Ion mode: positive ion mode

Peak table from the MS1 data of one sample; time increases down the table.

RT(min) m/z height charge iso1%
14.76 102.513 5.1e0 - -
14.76 839.422 3.5e1 - -
14.76 101.012 1.7e1 - -
14.77 564.499 2.4e1 - -
14.77 311.241 2.4e1 - -
14.77 632.571 1.5e1 - -
14.77 124.973 6.1e0 - -
14.78 465.230 4.9e1 - -
14.78 592.541 2.0e1 - -
14.78 664.618 1.4e1 - -
14.78 448.223 1.4e1 - -
14.78 518.438 1.4e1 - -
14.78 114.019 1.2e1 - -
14.78 626.504 8.1e0 - -
14.79 898.338 9.8e0 - -
14.79 456.428 9.1e0 - -
14.79 600.521 8.5e0 - -
14.80 284.899 3.5e1 - -
14.80 245.879 2.9e1 - -
14.80 582.558 1.6e1 - -
14.80 149.025 8.1e0 - -
14.80 117.969 7.1e0 - -
14.80 692.640 6.1e0 - -
14.81 581.550 1.3e1 - -
14.82 138.977 1.2e1 - -
14.82 618.549 2.1e1 - -
14.82 862.397 1.5e1 - -
14.82 466.242 1.5e1 - -
14.82 110.023 1.2e1 - -
14.82 659.566 9.1e0 - -
14.82 528.504 9.1e0 - -
14.83 539.157 2.8e1 - -
14.83 117.961 1.9e1 - -
14.83 457.285 1.4e1 - -
14.83 102.130 1.0e1 - -
14.84 182.962 4.1e1 - -
14.84 313.256 3.3e1 - -
14.84 142.994 2.5e1 - -
14.84 244.880 1.7e1 - -
14.84 547.451 9.1e0 - -
